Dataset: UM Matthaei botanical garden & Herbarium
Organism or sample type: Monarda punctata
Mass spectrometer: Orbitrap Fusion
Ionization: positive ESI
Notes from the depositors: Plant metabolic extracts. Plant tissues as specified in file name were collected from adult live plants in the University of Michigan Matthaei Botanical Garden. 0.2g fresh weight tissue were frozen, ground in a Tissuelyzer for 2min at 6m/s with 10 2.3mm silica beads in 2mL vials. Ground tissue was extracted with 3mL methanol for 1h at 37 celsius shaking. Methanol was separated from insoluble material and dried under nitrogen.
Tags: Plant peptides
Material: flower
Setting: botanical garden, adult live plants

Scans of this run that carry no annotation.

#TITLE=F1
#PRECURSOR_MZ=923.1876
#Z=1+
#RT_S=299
mz;rel. int.
172.8556;18
271.0601;503
301.0709;999
447.0930;162
448.6614;18
477.1026;343
610.8251;18
726.6110;18
804.1848;18
857.7050;20

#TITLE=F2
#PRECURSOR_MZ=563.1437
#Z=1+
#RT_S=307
mz;rel. int.
177.0547;325
177.0885;583
207.0990;689
219.0179;913
223.1302;264
237.0281;999
253.1403;611
365.0929;335
383.1019;578
563.1422;999

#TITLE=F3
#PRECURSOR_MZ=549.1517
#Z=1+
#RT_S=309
mz;rel. int.
214.0477;60
286.0472;21
301.0709;999
358.0899;361
549.1483;108

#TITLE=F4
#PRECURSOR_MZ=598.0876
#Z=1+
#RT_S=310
mz;rel. int.
327.0168;178
345.0285;999
363.0378;127
387.0396;134
471.0601;273
489.0726;125
507.0830;261
525.0883;144
531.0812;284
575.0746;115

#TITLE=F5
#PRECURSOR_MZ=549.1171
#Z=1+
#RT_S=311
mz;rel. int.
214.0476;170
301.0709;717
358.0898;999

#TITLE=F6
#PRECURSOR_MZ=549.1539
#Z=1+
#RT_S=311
mz;rel. int.
214.0476;176
301.0709;771
358.0898;999
549.1481;284

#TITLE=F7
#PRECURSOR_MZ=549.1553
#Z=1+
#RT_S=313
mz;rel. int.
214.0474;58
301.0708;999
358.0898;332
463.1225;12

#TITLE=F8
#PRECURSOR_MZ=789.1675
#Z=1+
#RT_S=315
mz;rel. int.
145.0288;35
177.0549;391
271.0598;37
285.0396;999
287.0558;115
391.0807;49
419.0765;627
437.0873;40
495.1296;40
613.1375;111

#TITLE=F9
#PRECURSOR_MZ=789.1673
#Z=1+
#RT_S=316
mz;rel. int.
145.0283;52
177.0548;420
285.0393;999
287.0550;99
311.0539;34
391.0814;52
419.0767;555
433.1265;47
495.1263;34
613.1357;144

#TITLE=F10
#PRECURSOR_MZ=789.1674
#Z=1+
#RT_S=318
mz;rel. int.
128.9911;28
145.0286;32
177.0548;428
257.0421;30
285.0395;999
287.0550;111
364.7331;35
391.0818;41
419.0758;609
613.1358;130

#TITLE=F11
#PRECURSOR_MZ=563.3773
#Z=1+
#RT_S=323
mz;rel. int.
177.0886;971
193.1201;149
207.0992;999
223.1306;625
253.1409;710
283.1501;254
287.0540;91
329.1932;221
333.8860;109
333.9201;108

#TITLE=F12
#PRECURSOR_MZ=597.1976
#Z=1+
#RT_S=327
mz;rel. int.
257.0442;21
285.0394;999
287.0551;274
421.1647;116
597.1912;21
